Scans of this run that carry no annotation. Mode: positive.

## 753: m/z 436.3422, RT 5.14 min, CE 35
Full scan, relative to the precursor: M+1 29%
strong (>30%): 391.1441

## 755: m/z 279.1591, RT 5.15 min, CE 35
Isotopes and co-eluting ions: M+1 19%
strong (>30%): 204.9949 149.0917
medium (5-30%): 237.9108 201.1550 261.0714 167.0850

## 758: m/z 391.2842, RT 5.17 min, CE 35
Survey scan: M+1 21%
strong (>30%): 149.0314
medium (5-30%): 279.0863 167.1196 260.7282 260.1059

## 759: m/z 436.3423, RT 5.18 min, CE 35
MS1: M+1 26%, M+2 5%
strong (>30%): 390.9482
medium (5-30%): 390.1572

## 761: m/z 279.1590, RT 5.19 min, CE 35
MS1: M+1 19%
strong (>30%): 204.9929
medium (5-30%): 149.1056 237.8734 201.1017 261.1158 167.1329

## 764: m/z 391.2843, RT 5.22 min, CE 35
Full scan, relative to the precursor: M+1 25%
strong (>30%): 149.1256 278.9838
medium (5-30%): 167.0891 260.1676 260.7985

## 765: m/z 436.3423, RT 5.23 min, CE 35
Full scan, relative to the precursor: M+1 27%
strong (>30%): 391.0445
medium (5-30%): 390.2026

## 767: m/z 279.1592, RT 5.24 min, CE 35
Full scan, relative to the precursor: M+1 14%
strong (>30%): 204.8245
medium (5-30%): 149.0225 237.8853 261.0296 201.0843 167.0535 233.1502
weak (<5%): 223.0205

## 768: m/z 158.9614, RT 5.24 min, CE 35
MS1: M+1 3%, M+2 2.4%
strong (>30%): 115.9956 141.9322
medium (5-30%): 98.0195
weak (<5%): 96.9260 131.8866

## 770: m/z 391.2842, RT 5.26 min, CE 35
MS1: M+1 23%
strong (>30%): 149.1291 278.9715
medium (5-30%): 166.9879 260.1193 260.7664 149.9968
weak (<5%): 350.0245 280.0215

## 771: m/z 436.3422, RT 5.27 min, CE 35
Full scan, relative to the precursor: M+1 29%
strong (>30%): 391.0172
medium (5-30%): 390.3000

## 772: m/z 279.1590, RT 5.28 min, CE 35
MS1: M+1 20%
strong (>30%): 204.8946
medium (5-30%): 149.0815 237.8219 260.9940 167.0875 201.0289

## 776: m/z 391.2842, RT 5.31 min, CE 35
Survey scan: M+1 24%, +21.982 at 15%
strong (>30%): 149.1315 278.9558
medium (5-30%): 166.9790
weak (<5%): 350.0448

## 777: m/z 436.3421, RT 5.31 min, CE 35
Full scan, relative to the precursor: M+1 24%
strong (>30%): 391.0755
medium (5-30%): 390.3647

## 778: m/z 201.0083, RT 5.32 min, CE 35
strong (>30%): 159.9590 155.0936 182.9762
medium (5-30%): 185.9787
weak (<5%): 158.9939 178.0017

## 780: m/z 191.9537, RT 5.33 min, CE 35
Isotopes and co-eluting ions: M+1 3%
strong (>30%): 176.9745
medium (5-30%): 146.0092
weak (<5%): 163.8473 150.9262

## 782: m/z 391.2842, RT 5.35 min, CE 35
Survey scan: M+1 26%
strong (>30%): 149.0482 278.9881
medium (5-30%): 167.0296
weak (<5%): 349.9313 279.9097

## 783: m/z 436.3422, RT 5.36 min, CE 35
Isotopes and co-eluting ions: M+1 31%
strong (>30%): 391.0325
medium (5-30%): 390.2800

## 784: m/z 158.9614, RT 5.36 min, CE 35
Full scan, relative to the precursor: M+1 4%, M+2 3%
strong (>30%): 116.0422 141.9023
medium (5-30%): 98.0152

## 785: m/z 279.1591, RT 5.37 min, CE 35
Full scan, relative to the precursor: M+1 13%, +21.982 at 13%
strong (>30%): 205.0093 237.7738
medium (5-30%): 149.0959 201.1837 260.9970 167.0782

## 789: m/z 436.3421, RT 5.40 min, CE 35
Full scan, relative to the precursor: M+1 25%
strong (>30%): 391.1569

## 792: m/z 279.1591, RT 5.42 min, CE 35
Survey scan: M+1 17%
strong (>30%): 204.8858
medium (5-30%): 149.0981 261.0084 238.0506 167.1208 201.0895

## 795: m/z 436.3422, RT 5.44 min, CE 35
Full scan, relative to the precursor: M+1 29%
strong (>30%): 390.9993
medium (5-30%): 390.3835

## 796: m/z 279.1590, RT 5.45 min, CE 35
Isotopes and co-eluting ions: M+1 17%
strong (>30%): 204.9098
medium (5-30%): 237.7534 149.0965 167.1030 260.9459 201.1376
weak (<5%): 221.2799

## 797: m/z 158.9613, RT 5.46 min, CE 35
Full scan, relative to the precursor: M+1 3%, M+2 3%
strong (>30%): 116.0280 142.0341
medium (5-30%): 97.9576
weak (<5%): 118.9861

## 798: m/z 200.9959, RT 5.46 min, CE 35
strong (>30%): 159.9356 154.9892 183.0505
medium (5-30%): 185.8680 158.9981

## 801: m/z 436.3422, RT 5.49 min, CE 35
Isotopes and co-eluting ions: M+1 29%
strong (>30%): 391.1804

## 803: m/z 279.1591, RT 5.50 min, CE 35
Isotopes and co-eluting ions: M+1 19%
strong (>30%): 204.8730 149.0486 237.8824
medium (5-30%): 261.0452 167.0680 201.1596 255.7914
weak (<5%): 233.0860

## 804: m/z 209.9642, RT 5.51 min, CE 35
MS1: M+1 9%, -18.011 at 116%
strong (>30%): 191.8825 168.9586
medium (5-30%): 194.0514 164.0710
weak (<5%): 129.8960

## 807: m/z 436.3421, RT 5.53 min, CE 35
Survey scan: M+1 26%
strong (>30%): 391.0430

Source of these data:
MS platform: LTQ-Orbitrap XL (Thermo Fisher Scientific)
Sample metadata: blank injection
Title: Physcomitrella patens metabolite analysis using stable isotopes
